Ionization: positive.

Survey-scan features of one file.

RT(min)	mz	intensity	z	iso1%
6.75	273.914	4.2e3	-	-
6.75	538.343	3.2e3	1	20
6.77	590.426	1.4e4	1	28
6.77	604.406	6.1e3	1	31
6.77	609.342	2.8e3	-	-
6.77	255.945	1.1e4	-	-
6.77	229.139	3.4e3	-	-
6.77	595.382	3.3e3	1	34
6.77	471.334	3.2e3	-	-
6.79	546.401	1.2e4	1	30
6.79	677.342	4.8e3	-	-
6.79	551.357	3.2e3	1	33
6.80	273.917	4.5e3	-	-
6.80	536.368	3.2e3	-	-
6.80	394.268	8.8e3	1	34
6.80	229.142	3.6e3	-	-
6.80	471.328	3.2e3	-	-
6.80	372.283	2.8e3	-	-
6.81	502.373	7.8e3	1	25
6.81	560.380	5.1e3	-	-
6.81	354.282	2.8e3	1	28
6.81	603.537	2.4e3	-	-
6.81	644.377	1.2e4	1	30
6.81	507.327	5.1e3	1	32
6.81	458.347	3.9e3	1	32
6.81	226.157	3.6e3	-	-
6.81	341.665	3.3e3	2	32
6.83	255.945	1.0e4	-	-
6.83	358.196	6.3e3	-	-
6.83	359.199	3.0e3	-	-
6.84	375.249	7.3e3	1	20
6.84	419.276	6.4e3	-	-
6.84	463.302	5.2e3	-	-
6.84	217.104	5.7e3	-	-
6.84	516.355	4.1e3	1	32
6.85	472.364	3.1e3	-	-
6.85	452.313	9.6e3	1	22
6.85	273.914	4.5e3	-	-
6.86	496.382	2.4e3	-	-
6.87	346.270	6.9e3	1	18
6.87	324.289	6.2e3	1	22
6.87	496.374	2.6e3	-	-
6.87	217.101	5.6e3	-	-
6.87	437.195	3.6e3	-	-
6.88	337.104	3.9e3	-	-
6.88	759.572	3.8e3	-	-
6.88	82.014	2.8e3	-	-
6.88	504.307	6.8e3	1	24
6.88	362.237	3.8e3	-	-
6.88	369.123	2.7e3	-	-
6.88	117.958	2.6e3	-	-
6.89	330.244	7.9e3	1	21
6.89	260.638	6.1e3	-	-
6.89	217.104	5.9e3	-	-
6.89	520.274	4.2e3	-	-
6.90	450.355	5.5e3	1	25
6.90	261.130	4.1e3	-	-
6.91	104.106	1.7e4	1	5
6.91	546.353	1.5e4	1	25
6.91	281.662	1.4e4	2	30
6.91	608.324	5.1e3	1	37
6.91	273.917	4.6e3	-	-
6.92	255.945	8.7e3	-	-
6.94	195.991	2.6e3	-	-
6.95	454.387	2.0e4	1	27
6.95	115.963	6.5e3	-	-
6.95	277.216	2.6e3	-	-
6.96	125.086	4.5e3	-	-
6.96	450.290	4.1e3	-	-
6.96	125.084	4.9e3	-	-
6.97	309.204	8.6e3	1	16
6.97	504.345	3.0e3	1	32
6.98	312.362	8.5e3	1	21
6.98	273.914	4.7e3	-	-
6.98	297.240	4.4e3	1	20
6.98	688.518	3.3e3	1	35
6.98	478.327	4.2e3	-	-
6.98	341.266	2.8e3	-	-
6.99	239.966	5.9e3	-	-
6.99	400.379	5.6e3	1	24
7.00	644.493	4.6e3	1	29
7.00	339.287	9.3e3	1	25
7.00	441.186	6.4e3	1	22
7.00	549.248	5.0e3	-	-
7.00	387.205	4.6e3	-	-
7.01	198.940	1.1e4	-	-
7.01	101.951	8.4e3	-	-
7.01	280.099	7.8e3	-	-
7.01	231.908	7.2e3	-	-
7.01	151.035	5.8e3	-	-
7.01	100.111	3.2e3	-	-
7.02	475.279	1.1e4	1	21
7.02	285.241	6.5e3	-	-
7.02	448.292	5.9e3	-	-
7.02	600.467	4.8e3	1	31
7.02	403.232	3.0e3	-	-
7.02	811.595	2.6e3	-	-
7.02	329.159	2.5e3	-	-
7.03	566.275	1.7e4	1	30
7.03	399.216	1.4e4	-	-
7.03	588.256	6.9e3	-	-
7.03	832.583	4.1e3	1	42
7.03	804.549	4.0e3	1	36
7.03	867.542	3.8e3	1	50
7.03	258.130	3.7e3	-	-
7.03	279.612	3.6e3	-	-
7.03	754.536	3.4e3	-	-
7.03	605.248	3.2e3	-	-
7.03	778.531	3.2e3	-	-
7.03	377.234	3.0e3	-	-
7.03	828.550	2.8e3	-	-
7.03	807.568	2.6e3	-	-
7.03	650.229	2.6e3	-	-
7.03	461.263	1.4e4	1	19
7.03	310.309	1.3e4	1	19
7.03	482.838	1.1e4	1	26
7.03	518.254	1.0e4	1	22
7.03	290.138	6.3e3	-	-
7.03	500.245	6.1e3	-	-
7.03	963.643	5.9e3	1	49
7.03	302.615	5.8e3	-	-
7.03	583.265	5.6e3	1	24
7.03	529.254	4.3e3	2	48
7.03	520.773	4.1e3	-	-
7.03	271.980	3.6e3	-	-
7.03	421.268	3.5e3	-	-
7.03	589.178	3.4e3	1	27
7.03	579.269	3.3e3	-	-
7.03	512.281	3.3e3	2	72
7.03	504.537	3.1e3	-	-
7.03	577.249	3.0e3	1	37
7.03	480.405	2.8e3	-	-
7.03	622.197	2.8e3	-	-
7.03	493.809	2.6e3	-	-
7.03	985.611	2.6e3	1	63
7.03	611.921	2.4e3	2	72
7.04	269.643	1.6e4	2	26
7.04	273.163	6.9e3	-	-
7.04	252.649	2.5e3	-	-
7.04	556.441	5.1e3	1	24
7.04	515.351	2.7e3	-	-
7.05	514.331	6.2e3	2	63
7.05	541.295	6.0e3	2	55
7.05	273.670	4.4e3	-	-
7.05	531.308	4.3e3	2	66
7.05	550.291	4.1e3	2	35
7.05	282.669	1.1e4	-	-
7.05	546.774	8.5e3	-	-
7.06	631.330	1.9e4	1	25
7.06	530.378	1.2e4	-	-
7.06	646.279	9.9e3	1	44
7.06	526.023	8.5e3	-	-
7.06	184.072	7.2e3	-	-
7.06	332.627	6.7e3	2	35
7.06	311.162	5.1e3	-	-
7.06	303.192	4.4e3	2	47
7.06	283.175	3.6e3	-	-
7.06	283.661	3.3e3	-	-
7.06	177.956	3.1e3	-	-
7.06	619.299	2.6e3	-	-
7.06	625.312	1.2e4	-	-
7.06	626.304	7.6e3	1	22
7.06	552.330	6.6e3	2	48
7.06	614.337	6.5e3	-	-
7.06	294.187	5.7e3	2	45
7.06	554.332	5.3e3	2	68
7.06	630.305	4.2e3	-	-
7.06	535.358	3.9e3	2	105
7.06	291.650	3.8e3	2	47
7.06	333.622	2.9e3	2	36
7.07	290.669	2.0e4	2	29
7.07	323.638	1.5e4	2	33
7.07	592.345	8.4e3	1	46
7.07	315.649	5.7e3	2	38
7.07	400.304	2.6e3	-	-
7.07	735.416	1.0e4	1	37
7.07	512.417	6.3e3	1	31
7.07	273.914	3.2e3	-	-
7.08	370.364	6.9e3	1	21
7.08	280.095	2.5e3	-	-
7.09	355.283	8.2e3	-	-
7.09	468.389	5.2e3	1	30
7.09	239.962	4.3e3	-	-
7.09	473.345	3.1e3	-	-
7.09	356.280	2.5e3	-	-
7.10	272.933	3.4e3	-	-
7.10	273.917	4.4e3	-	-
7.10	429.319	4.4e3	-	-
7.10	124.957	3.1e3	-	-
7.11	468.441	4.6e3	1	32
7.11	424.363	2.8e3	-	-
7.11	217.104	6.3e3	-	-
7.12	385.291	5.6e3	-	-
7.12	363.311	3.0e3	-	-
7.13	184.002	5.1e3	-	-
7.13	362.237	4.2e3	-	-
7.13	341.265	7.6e3	1	18
7.13	297.239	5.0e3	1	19
7.13	441.296	3.2e3	-	-
7.14	508.341	7.6e3	1	22
